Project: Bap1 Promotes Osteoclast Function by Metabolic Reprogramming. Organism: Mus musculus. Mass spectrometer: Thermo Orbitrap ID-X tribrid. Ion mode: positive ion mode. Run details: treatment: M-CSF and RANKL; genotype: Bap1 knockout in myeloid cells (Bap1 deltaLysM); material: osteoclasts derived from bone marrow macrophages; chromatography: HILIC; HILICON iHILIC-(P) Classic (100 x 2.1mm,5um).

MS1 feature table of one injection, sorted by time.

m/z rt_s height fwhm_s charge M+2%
166.097 164 4.7e4 103 - -
114.069 164 3.9e4 13 - -
174.112 164 1.6e4 24 - -
841.904 164 1.2e4 31 - -
152.107 164 1.0e4 90 - -
94.065 164 9.0e3 11 - -
734.570 164 8.8e3 51 - -
227.114 164 8.3e3 13 - -
355.173 164 8.1e3 13 - -
214.099 164 7.5e3 13 - -
408.259 164 6.9e3 22 - -
404.264 164 6.5e3 16 - -
173.092 164 6.1e3 22 - -
307.033 164 6.0e3 15 - -
223.133 164 5.8e3 13 - -
324.059 164 5.8e3 16 - -
314.092 166 1.7e5 13 1 -
138.049 166 3.9e4 16 - -
182.081 166 8.4e3 18 - -
210.112 166 8.4e3 15 - -
190.098 166 8.0e3 18 - -
394.353 166 7.0e3 51 - -
334.223 166 6.9e3 25 - -
96.056 166 6.8e3 20 - -
131.070 166 6.6e3 18 - -
138.043 166 6.3e3 9 - -
137.049 166 6.0e3 9 - -
85.076 168 3.1e4 15 - -
194.104 168 8.0e3 22 - -
171.149 169 1.6e5 13 - -
166.072 169 2.4e4 15 - -
253.093 169 1.3e4 13 - -
275.075 169 1.2e4 16 - -
849.916 169 9.6e3 36 - -
208.108 169 9.4e3 70 - -
260.149 169 6.2e3 11 - -
350.217 169 5.7e3 16 - -
356.116 169 5.3e3 22 - -
125.082 171 8.4e3 31 - -
370.162 171 6.9e3 16 - -
139.112 171 6.6e3 9 - -
158.118 173 5.1e4 15 - -
103.131 173 1.0e4 31 - -
366.249 173 1.0e4 47 - -
431.214 173 9.4e3 11 - -
196.083 173 8.9e3 11 - -
674.905 173 5.1e3 13 - -
74.096 175 1.0e5 61 - -
276.180 175 1.8e4 22 - -
589.349 175 1.0e4 24 - -
840.904 175 9.4e3 20 - -
207.124 177 1.0e5 132 - -
123.080 177 8.4e4 11 - -
173.128 177 1.8e4 22 - -
720.019 177 1.6e4 38 - -
294.155 177 1.4e4 45 - -
152.057 177 1.1e4 15 - -
276.144 177 8.5e3 40 - -
210.087 177 7.3e3 25 - -
90.021 177 6.5e3 22 - -
87.092 177 6.2e3 25 - -
70.065 177 5.7e3 9 - -
438.270 177 4.8e3 11 - -
91.029 179 1.2e5 22 - -
186.124 179 5.6e3 15 - -
161.082 179 5.4e3 20 - -
234.206 179 4.6e3 22 - -
154.123 180 6.7e4 9 - -
139.050 180 5.0e4 43 - -
142.086 180 2.3e4 27 - -
253.191 180 1.4e4 13 - -
226.082 180 1.3e4 13 - -
136.112 180 1.1e4 16 - -
296.186 180 9.7e3 18 - -
258.170 180 7.6e3 7 - -
849.418 180 7.1e3 25 - -
198.185 180 6.8e3 18 - -
297.181 182 2.1e4 9 - -
212.074 182 1.7e4 14 - -
290.002 182 1.2e4 40 - -
148.097 182 1.0e4 22 - -
267.207 182 9.8e3 9 - -
419.552 182 9.7e3 16 - -
137.107 182 8.5e3 23 - -
191.081 182 8.0e3 9 - -
126.077 182 5.5e3 15 - -
272.197 184 2.4e4 18 - -
398.204 184 2.0e4 11 - -
244.263 184 1.8e4 7 - -
163.098 184 7.1e3 18 - -
283.238 184 6.4e3 15 - -
150.066 184 6.0e3 22 - -
123.117 184 5.7e3 25 - -
102.129 186 5.4e3 9 - -
343.006 188 1.4e4 40 - -
195.138 188 1.3e4 51 - -
227.128 188 9.4e3 42 - -
578.312 188 8.3e3 14 - -
341.009 188 7.0e3 13 - -
246.243 188 6.5e3 34 - -
288.181 188 5.2e3 16 - -
164.057 189 1.3e5 14 1 -
115.087 189 7.9e4 11 - -
571.356 189 4.9e4 25 1 -
316.200 189 1.9e4 20 - -
111.080 189 1.5e4 42 - -
269.222 189 1.4e4 16 - -
406.353 189 1.4e4 7 - -
178.086 189 1.1e4 22 - -
313.176 189 8.6e3 49 - -
298.115 189 8.4e3 13 - -
362.327 191 7.1e4 9 1 -
631.393 191 1.7e4 22 - -
184.072 191 1.6e4 33 - -
196.108 191 1.1e4 20 - -
209.154 191 9.4e3 23 - -
159.076 191 9.0e3 22 - -
131.070 191 6.6e3 14 - -
341.196 191 6.5e3 9 - -
193.144 191 6.1e3 16 - -
127.075 191 5.4e3 27 - -
285.170 191 5.2e3 14 - -
382.441 193 3.7e4 7 - -
194.085 193 3.4e4 31 - -
179.093 193 2.3e4 42 - -
189.069 193 1.7e4 14 - -
131.049 193 1.7e4 14 - -
344.228 193 1.0e4 7 - -
412.254 193 1.0e4 13 - -
310.130 193 9.9e3 36 - -
285.205 193 9.4e3 11 - -
722.017 193 8.0e3 20 - -
315.166 193 7.0e3 14 - -
213.095 193 6.5e3 25 - -
154.086 193 5.9e3 27 - -
164.092 193 5.3e3 7 - -
144.102 195 1.4e5 14 1 -
123.080 195 9.3e4 23 - -
239.175 195 6.3e4 13 - -
286.310 195 4.7e4 13 - -
242.284 195 4.3e4 14 - -
93.070 195 2.0e4 20 - -
569.402 195 1.9e4 20 - -
138.128 195 1.1e4 7 - -
202.109 195 1.0e4 25 - -
150.091 195 9.1e3 11 - -
254.175 195 6.8e3 13 - -
151.112 195 6.4e3 13 - -
85.076 197 3.5e4 9 - -
131.049 197 3.3e4 13 - -
120.084 197 2.5e4 22 - -
166.090 197 2.2e4 13 - -
119.073 197 2.1e4 14 - -
195.088 197 1.6e4 13 - -
107.049 197 1.5e4 16 - -
105.070 197 1.2e4 13 - -
199.180 197 1.1e4 58 - -
190.086 197 7.8e3 11 - -
114.055 197 7.4e3 18 - -
76.076 198 9.5e4 13 - -
104.107 198 8.8e4 7 - -
91.054 198 8.2e4 18 1 -
282.191 198 4.3e4 14 - -
102.046 198 4.2e4 14 - -
149.060 198 3.9e4 16 - -
144.081 198 2.5e4 18 - -
125.107 198 2.3e4 67 - -
472.254 198 1.4e4 16 - -
156.077 198 1.0e4 45 - -
384.178 198 1.0e4 16 - -
402.409 198 9.3e3 9 - -
438.379 198 8.3e3 42 - -
113.107 198 7.9e3 61 - -
121.065 198 7.5e3 14 - -
164.107 198 6.6e3 22 - -
284.295 200 5.8e4 14 1 -
107.060 200 2.5e4 118 - -
659.337 200 2.3e4 13 - -
166.092 200 1.9e4 13 - -
136.087 200 1.4e4 18 - -
160.097 200 1.3e4 16 - -
227.139 200 1.3e4 27 - -
680.480 200 1.2e4 33 - -
311.185 200 1.1e4 11 - -
136.076 200 1.1e4 99 - -
331.165 200 9.5e3 9 - -
149.071 200 9.4e3 92 - -
210.050 200 8.7e3 13 - -
95.049 200 8.7e3 20 - -
310.176 200 8.5e3 18 - -
401.287 202 6.8e4 16 - -
89.071 202 4.2e4 9 - -
237.087 202 2.9e4 22 - -
375.099 202 2.3e4 47 - -
106.086 202 2.0e4 11 - -
121.078 202 1.5e4 11 - -
120.085 202 1.4e4 13 - -
455.188 202 1.3e4 9 - -
192.088 202 1.2e4 78 - -
166.093 202 1.2e4 14 - -
